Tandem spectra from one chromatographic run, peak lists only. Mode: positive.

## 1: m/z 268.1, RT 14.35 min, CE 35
136.0:100 137.1:7

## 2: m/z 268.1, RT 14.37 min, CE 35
136.1:100 137.0:5

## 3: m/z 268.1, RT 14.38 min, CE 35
136.0:100 137.0:6

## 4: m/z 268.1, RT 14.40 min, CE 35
136.1:100 137.1:6

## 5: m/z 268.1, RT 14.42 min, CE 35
136.0:100 137.1:6 250.9:2

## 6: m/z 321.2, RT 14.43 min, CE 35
130.1:70 131.1:4 191.1:3 231.2:3 238.7:3 247.8:9 256.7:100 257.7:16 276.7:4 280.7:6 289.6:20 290.5:3 303.2:3 312.5:46 313.3:14

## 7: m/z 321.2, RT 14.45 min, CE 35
130.0:63 131.1:3 191.2:2 193.1:2 198.1:2 231.1:3 238.8:5 247.7:9 256.7:100 257.7:7 258.4:4 280.7:9 289.7:23 290.6:2 312.5:43 313.4:15

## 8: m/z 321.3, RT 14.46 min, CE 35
130.1:60 131.1:4 191.1:4 193.2:3 198.1:2 231.2:4 238.8:3 247.7:8 248.6:2 256.8:100 257.7:12 276.9:5 280.6:5 289.7:18 290.5:6 303.3:4 312.4:40 313.3:14

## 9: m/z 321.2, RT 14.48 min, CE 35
130.0:76 131.1:4 193.2:2 231.2:2 238.7:9 247.7:9 256.7:100 257.8:7 280.8:6 289.6:20 290.6:3 303.5:4 312.3:19 312.9:39 313.8:4

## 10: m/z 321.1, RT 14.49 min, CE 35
130.0:68 131.1:4 191.1:2 193.0:2 198.1:4 231.2:2 238.8:4 247.8:7 256.7:100 257.7:8 276.4:4 280.7:3 289.6:23 290.4:5 303.2:2 312.5:37 313.4:17

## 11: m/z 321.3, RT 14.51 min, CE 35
130.0:69 131.0:3 191.2:3 193.1:2 198.4:3 231.1:4 232.2:2 247.5:5 248.2:4 256.7:100 257.6:15 276.6:5 280.6:4 281.3:3 289.8:27 290.6:3 302.9:4 312.5:54 313.3:12

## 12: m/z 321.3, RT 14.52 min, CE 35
130.0:66 131.0:6 193.1:3 198.2:2 231.1:5 238.8:3 247.6:10 256.7:100 257.6:10 276.6:3 280.8:4 289.7:24 303.2:2 304.2:2 312.5:57 313.4:12

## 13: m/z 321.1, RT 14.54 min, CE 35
130.1:100 131.0:7 191.2:5 193.1:3 198.1:4 225.2:2 231.1:4 238.5:4 247.6:8 256.6:95 257.4:39 276.7:3 280.6:6 281.4:4 289.7:30 303.1:4 312.1:16 312.8:54 313.8:7

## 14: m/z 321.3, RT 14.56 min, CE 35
130.0:66 131.1:4 191.2:3 193.1:2 225.0:2 231.1:4 238.4:2 247.7:6 248.4:2 256.7:100 257.8:6 267.7:2 280.7:9 289.7:20 290.7:4 312.4:46 313.1:7 313.7:7

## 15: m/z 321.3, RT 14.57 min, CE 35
130.0:67 131.1:4 193.2:3 238.8:4 247.6:5 248.3:4 256.8:100 257.7:12 276.6:7 280.7:6 289.7:30 290.7:5 304.1:2 312.5:49 313.3:13

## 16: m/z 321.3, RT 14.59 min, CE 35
130.0:66 131.1:3 193.2:4 238.8:4 247.8:5 248.8:2 256.7:100 257.7:12 280.5:3 281.2:3 289.7:25 290.7:4 303.4:3 312.5:46 313.2:10 313.8:4

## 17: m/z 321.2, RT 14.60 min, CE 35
130.1:72 131.1:4 191.2:3 193.1:3 238.7:4 247.8:6 256.7:100 257.7:7 276.3:5 280.6:5 281.3:4 289.7:26 312.5:46 313.4:10

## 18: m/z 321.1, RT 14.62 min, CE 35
130.0:72 131.1:3 191.1:3 193.2:4 231.1:3 238.5:2 239.4:2 247.6:9 248.5:3 256.7:100 257.6:7 276.5:3 280.7:3 289.6:18 303.4:3 312.1:12 312.7:40 313.8:7

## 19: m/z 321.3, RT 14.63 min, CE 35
130.0:74 131.1:6 191.2:4 193.1:4 198.2:2 231.1:5 238.7:2 247.5:4 256.7:100 257.8:7 276.4:4 277.6:2 280.5:4 281.4:2 289.7:22 290.8:4 303.4:4 312.5:41 313.3:15

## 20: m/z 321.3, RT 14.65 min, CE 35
130.2:81 131.2:5 191.1:3 193.1:3 198.1:3 238.6:4 239.7:3 247.7:9 254.6:2 256.7:100 257.8:10 276.2:3 280.5:3 281.2:3 289.7:29 290.7:3 303.2:3 304.2:2 312.5:57 313.3:19

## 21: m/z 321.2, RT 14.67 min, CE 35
130.0:77 131.2:5 191.1:2 193.1:3 198.1:3 231.1:3 238.6:7 247.8:9 248.7:2 256.7:100 257.6:17 271.3:4 277.0:2 277.8:2 280.7:6 281.6:2 289.5:19 290.3:11 312.4:54 313.3:20

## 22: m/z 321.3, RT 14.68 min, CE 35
130.0:64 131.1:4 225.0:2 238.8:3 247.8:6 256.7:100 257.7:11 276.4:2 280.5:5 289.5:13 290.3:8 303.3:3 312.4:42 313.3:12

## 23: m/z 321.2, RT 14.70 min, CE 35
130.0:65 131.1:5 193.2:4 238.7:7 247.8:10 248.7:3 256.7:100 257.6:8 276.4:4 280.6:4 289.7:18 290.6:3 303.4:2 312.5:46 313.3:13

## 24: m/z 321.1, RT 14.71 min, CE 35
130.1:68 131.1:4 191.1:3 193.2:3 231.1:3 238.8:4 247.7:8 256.7:100 257.7:11 276.6:4 280.7:6 289.7:31 290.6:3 303.3:2 312.5:57 313.3:12

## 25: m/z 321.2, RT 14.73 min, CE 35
130.0:90 131.0:4 191.1:4 192.9:6 231.1:4 238.7:6 247.8:9 249.3:2 256.5:100 257.3:32 275.0:2 276.5:6 279.1:2 280.8:9 289.7:22 290.8:2 302.1:3 303.3:4 304.0:2 312.6:72 313.7:4

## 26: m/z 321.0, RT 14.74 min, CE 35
130.1:60 131.0:3 191.2:3 193.1:4 231.0:3 238.5:3 247.6:5 256.7:100 257.8:11 271.1:2 280.7:4 289.7:23 312.5:43 313.2:4 313.8:2

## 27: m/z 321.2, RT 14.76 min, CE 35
130.0:80 131.1:6 191.2:3 198.1:3 231.1:2 238.6:4 247.8:8 248.9:2 256.7:100 257.7:13 275.3:2 276.1:3 276.8:3 280.9:6 281.7:3 289.6:21 290.4:13 303.1:3 312.5:64 313.5:14

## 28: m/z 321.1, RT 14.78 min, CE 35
130.1:71 131.0:5 191.0:3 193.0:4 198.2:3 231.0:4 238.5:7 247.5:6 256.7:100 257.7:7 271.2:2 276.4:2 280.6:3 289.7:24 290.8:4 303.4:6 305.3:2 312.5:44 313.3:16

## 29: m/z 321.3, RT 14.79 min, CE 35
130.0:79 131.0:6 191.1:3 193.1:4 198.1:2 231.1:2 238.6:6 247.7:13 248.7:3 256.7:100 257.7:13 275.2:4 276.7:4 280.7:8 281.7:2 289.5:28 290.3:11 303.2:4 304.2:2 312.6:61 313.5:17

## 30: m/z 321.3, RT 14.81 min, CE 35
130.0:100 131.0:5 193.1:6 198.0:4 225.3:5 231.1:3 238.8:8 247.8:9 256.6:94 257.3:45 258.2:3 275.3:2 276.4:5 278.9:4 280.8:8 289.7:33 290.9:6 302.1:2 303.3:5 312.1:16 312.8:58 313.7:5

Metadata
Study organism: Lotus japonicus
Acquired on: LTQ-FT (Thermo Fisher Scientific)
This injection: organism: Lotus japonicus; ecotype: MG-20; tissue: flower
Data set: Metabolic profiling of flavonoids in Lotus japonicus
